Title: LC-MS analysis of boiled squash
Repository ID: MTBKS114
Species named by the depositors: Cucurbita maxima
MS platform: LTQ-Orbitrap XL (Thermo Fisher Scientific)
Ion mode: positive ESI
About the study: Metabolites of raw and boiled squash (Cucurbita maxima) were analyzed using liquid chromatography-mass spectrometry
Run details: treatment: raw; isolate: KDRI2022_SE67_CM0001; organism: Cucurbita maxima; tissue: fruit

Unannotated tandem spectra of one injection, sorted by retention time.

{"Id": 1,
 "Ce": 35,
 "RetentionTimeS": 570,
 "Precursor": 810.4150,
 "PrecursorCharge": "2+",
 "mz": [308.2882, 665.9932, 679.9125, 722.5063, 727.6965, 736.4290, 787.8578, 788.5313, 792.8182, 793.5615, 801.6533, 994.3745, 1065.4172, 1164.4590, 1165.4686, 1221.4296, 1222.5027],
 "rel_int": [3, 16, 54, 15, 6, 100, 14, 3, 4, 5, 6, 5, 11, 26, 5, 12, 4]}

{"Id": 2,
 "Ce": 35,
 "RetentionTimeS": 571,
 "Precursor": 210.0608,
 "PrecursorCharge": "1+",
 "mz": [174.9816, 192.8368],
 "rel_int": [10, 100]}

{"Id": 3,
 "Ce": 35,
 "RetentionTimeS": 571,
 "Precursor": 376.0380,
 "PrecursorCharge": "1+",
 "mz": [307.9530, 308.9025],
 "rel_int": [100, 9]}

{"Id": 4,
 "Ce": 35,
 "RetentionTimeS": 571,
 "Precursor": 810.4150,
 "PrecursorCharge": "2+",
 "mz": [308.3086, 456.1160, 665.9854, 679.7614, 680.4230, 722.4783, 727.7431, 736.4379, 787.8995, 788.5102, 792.7384, 793.4040, 801.6400, 994.3419, 1065.3662, 1066.4951, 1164.4711, 1165.6106, 1221.4688, 1222.5972],
 "rel_int": [2, 2, 14, 41, 12, 13, 4, 100, 15, 3, 2, 6, 7, 5, 10, 3, 26, 7, 12, 4]}

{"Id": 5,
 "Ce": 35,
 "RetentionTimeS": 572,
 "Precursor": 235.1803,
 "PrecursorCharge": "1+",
 "mz": [86.0428, 87.0797],
 "rel_int": [100, 5]}

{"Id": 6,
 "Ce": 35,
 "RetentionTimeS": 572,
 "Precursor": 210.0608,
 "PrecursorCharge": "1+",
 "mz": [175.0416, 192.8972],
 "rel_int": [10, 100]}

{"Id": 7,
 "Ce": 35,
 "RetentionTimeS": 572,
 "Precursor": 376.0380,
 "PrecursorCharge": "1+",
 "mz": [307.9799, 308.9868],
 "rel_int": [100, 8]}

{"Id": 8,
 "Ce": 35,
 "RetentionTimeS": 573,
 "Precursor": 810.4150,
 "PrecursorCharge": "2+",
 "mz": [308.2301, 439.1906, 538.3082, 665.7869, 666.4706, 679.9550, 722.3490, 722.9677, 727.3392, 728.0452, 736.3019, 736.9184, 788.0135, 792.7451, 793.5781, 801.6934, 994.4589, 995.4846, 1065.3781, 1066.5298, 1136.4595, 1164.4688, 1165.4668, 1221.5081, 1222.5720, 1358.5455],
 "rel_int": [3, 2, 3, 15, 5, 71, 14, 7, 2, 5, 100, 30, 23, 4, 7, 9, 7, 2, 14, 4, 2, 31, 8, 17, 6, 3]}

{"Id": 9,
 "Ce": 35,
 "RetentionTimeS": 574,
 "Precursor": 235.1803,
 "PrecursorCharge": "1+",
 "mz": [86.0333, 87.1325],
 "rel_int": [100, 6]}

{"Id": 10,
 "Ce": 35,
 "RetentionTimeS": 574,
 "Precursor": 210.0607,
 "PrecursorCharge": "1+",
 "mz": [174.9479, 192.8526],
 "rel_int": [10, 100]}

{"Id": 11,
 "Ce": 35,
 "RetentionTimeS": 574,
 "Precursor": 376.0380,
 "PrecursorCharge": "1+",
 "mz": [307.9531, 308.9887],
 "rel_int": [100, 10]}

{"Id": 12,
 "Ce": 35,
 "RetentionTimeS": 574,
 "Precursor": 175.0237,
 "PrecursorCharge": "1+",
 "mz": [87.9681, 118.0410, 122.0226, 129.0187, 130.0167, 132.0985, 133.0752, 139.0350, 146.9243, 156.9069, 158.1273, 159.2062],
 "rel_int": [50, 3, 24, 50, 62, 23, 3, 3, 100, 91, 9, 6]}

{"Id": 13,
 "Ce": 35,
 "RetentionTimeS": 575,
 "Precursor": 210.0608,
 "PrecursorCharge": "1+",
 "mz": [174.9327, 192.9061],
 "rel_int": [10, 100]}

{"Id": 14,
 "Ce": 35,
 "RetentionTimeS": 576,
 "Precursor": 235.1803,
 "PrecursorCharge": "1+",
 "mz": [86.0884, 87.0693],
 "rel_int": [100, 5]}

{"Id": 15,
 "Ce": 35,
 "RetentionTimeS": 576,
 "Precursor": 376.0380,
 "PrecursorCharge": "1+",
 "mz": [307.9540, 308.9124],
 "rel_int": [100, 3]}

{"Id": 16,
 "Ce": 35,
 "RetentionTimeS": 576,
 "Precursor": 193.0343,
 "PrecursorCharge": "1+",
 "mz": [114.8497, 123.0666, 137.1156, 147.0522, 148.0883, 149.1038, 151.0608, 160.9578, 165.0374, 172.9156, 175.0345],
 "rel_int": [2, 6, 3, 7, 3, 4, 13, 5, 14, 3, 100]}

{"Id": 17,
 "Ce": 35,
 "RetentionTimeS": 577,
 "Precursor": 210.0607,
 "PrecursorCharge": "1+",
 "mz": [174.9586, 192.8394],
 "rel_int": [10, 100]}

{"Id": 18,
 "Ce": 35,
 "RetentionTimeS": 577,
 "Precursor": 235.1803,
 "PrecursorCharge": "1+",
 "mz": [86.0577, 87.0490],
 "rel_int": [100, 6]}

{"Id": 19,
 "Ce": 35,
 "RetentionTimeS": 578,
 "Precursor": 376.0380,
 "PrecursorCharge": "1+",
 "mz": [307.9039, 308.9721],
 "rel_int": [100, 8]}

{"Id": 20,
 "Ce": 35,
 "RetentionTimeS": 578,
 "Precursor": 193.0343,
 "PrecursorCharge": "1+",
 "mz": [147.0145, 174.8981],
 "rel_int": [7, 100]}

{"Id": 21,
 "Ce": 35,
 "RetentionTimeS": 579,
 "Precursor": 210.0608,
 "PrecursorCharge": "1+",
 "mz": [174.9315, 192.8963],
 "rel_int": [10, 100]}

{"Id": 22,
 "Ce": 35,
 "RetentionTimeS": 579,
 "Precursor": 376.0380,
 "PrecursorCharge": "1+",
 "mz": [307.9145, 308.8953],
 "rel_int": [100, 4]}

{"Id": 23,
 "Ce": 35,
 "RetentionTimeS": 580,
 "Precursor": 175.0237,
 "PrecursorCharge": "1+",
 "mz": [60.0817, 87.9880, 118.1270, 121.9766, 128.9050, 130.0185, 131.0631, 132.0689, 133.1173, 139.0528, 145.1277, 146.9163, 156.8945, 158.0559, 159.1487],
 "rel_int": [2, 74, 5, 34, 54, 87, 3, 36, 6, 5, 5, 100, 95, 11, 8]}

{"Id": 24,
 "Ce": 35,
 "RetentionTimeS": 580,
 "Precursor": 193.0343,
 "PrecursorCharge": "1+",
 "mz": [109.9378, 116.9552, 121.0228, 123.1304, 133.1209, 137.1162, 147.1153, 148.0665, 151.0998, 151.8653, 161.0506, 165.0830, 175.1133, 176.0379, 178.0383],
 "rel_int": [2, 4, 2, 5, 2, 4, 22, 4, 7, 2, 4, 13, 100, 8, 3]}

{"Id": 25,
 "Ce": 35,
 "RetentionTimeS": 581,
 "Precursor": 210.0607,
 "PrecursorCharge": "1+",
 "mz": [174.9954, 192.8887],
 "rel_int": [10, 100]}

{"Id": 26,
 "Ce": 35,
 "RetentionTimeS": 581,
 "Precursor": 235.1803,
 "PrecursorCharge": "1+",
 "mz": [86.0309, 87.0722],
 "rel_int": [100, 6]}

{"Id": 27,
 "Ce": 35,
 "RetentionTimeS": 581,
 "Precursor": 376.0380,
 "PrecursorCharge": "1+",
 "mz": [307.9486, 308.9331],
 "rel_int": [100, 6]}

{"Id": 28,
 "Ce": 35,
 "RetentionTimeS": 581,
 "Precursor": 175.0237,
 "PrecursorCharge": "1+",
 "mz": [87.9670, 114.1229, 116.1178, 118.0854, 122.0159, 129.0335, 130.0000, 131.1525, 132.0814, 133.1267, 139.0105, 145.0911, 146.9232, 156.8699, 158.0815, 159.0669],
 "rel_int": [68, 2, 3, 3, 34, 50, 79, 3, 30, 5, 3, 4, 100, 89, 9, 7]}

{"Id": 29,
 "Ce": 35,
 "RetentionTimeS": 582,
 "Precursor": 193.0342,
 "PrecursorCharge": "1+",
 "mz": [133.1235, 137.1510, 147.0374, 149.1458, 151.0467, 152.1034, 165.1096, 174.9552, 176.1264, 178.0618],
 "rel_int": [5, 6, 13, 3, 8, 6, 7, 100, 4, 5]}

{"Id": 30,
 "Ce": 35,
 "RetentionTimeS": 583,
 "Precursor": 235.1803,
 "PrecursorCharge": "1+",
 "mz": [86.0265, 87.0595],
 "rel_int": [100, 5]}

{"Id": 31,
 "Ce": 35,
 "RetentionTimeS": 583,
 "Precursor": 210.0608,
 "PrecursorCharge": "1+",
 "mz": [174.9112, 192.9182],
 "rel_int": [10, 100]}

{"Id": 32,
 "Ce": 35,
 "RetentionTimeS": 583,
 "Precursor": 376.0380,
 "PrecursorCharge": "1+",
 "mz": [307.9696, 309.0436],
 "rel_int": [100, 4]}

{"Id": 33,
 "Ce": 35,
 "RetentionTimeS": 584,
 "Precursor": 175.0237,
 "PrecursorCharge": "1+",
 "mz": [60.0623, 69.9650, 88.0622, 90.9905, 107.1315, 117.8970, 122.1176, 128.9322, 130.0870, 132.0992, 133.1069, 146.9498, 157.0599, 158.0752, 160.2050],
 "rel_int": [16, 2, 56, 3, 2, 3, 37, 38, 48, 3, 20, 100, 89, 20, 11]}

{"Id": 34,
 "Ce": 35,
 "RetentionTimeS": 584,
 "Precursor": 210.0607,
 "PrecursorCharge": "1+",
 "mz": [174.9387, 192.8664],
 "rel_int": [10, 100]}

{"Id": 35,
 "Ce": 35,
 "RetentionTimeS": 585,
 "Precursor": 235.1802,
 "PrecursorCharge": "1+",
 "mz": [86.0716, 87.0582],
 "rel_int": [100, 5]}

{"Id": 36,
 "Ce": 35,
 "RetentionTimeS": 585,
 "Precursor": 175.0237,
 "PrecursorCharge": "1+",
 "mz": [60.0301, 88.0551, 112.0455, 116.1081, 121.9527, 129.0705, 130.0219, 130.9986, 132.0846, 133.1139, 139.1483, 145.0854, 147.0961, 156.9675, 158.1584, 160.1908],
 "rel_int": [7, 87, 3, 16, 67, 30, 100, 2, 6, 18, 3, 4, 54, 71, 24, 8]}

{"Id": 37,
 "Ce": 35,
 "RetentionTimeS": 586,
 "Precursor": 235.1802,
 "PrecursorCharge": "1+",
 "mz": [86.0478, 87.1438],
 "rel_int": [100, 6]}

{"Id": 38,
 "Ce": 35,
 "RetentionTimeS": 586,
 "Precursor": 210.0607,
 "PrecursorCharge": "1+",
 "mz": [174.9275, 192.8979],
 "rel_int": [9, 100]}

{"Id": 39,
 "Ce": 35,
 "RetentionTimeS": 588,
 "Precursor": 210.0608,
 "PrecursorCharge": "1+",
 "mz": [174.9618, 192.8929],
 "rel_int": [9, 100]}

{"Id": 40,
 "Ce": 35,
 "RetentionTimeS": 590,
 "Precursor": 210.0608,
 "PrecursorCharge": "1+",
 "mz": [174.9142, 192.9046],
 "rel_int": [10, 100]}
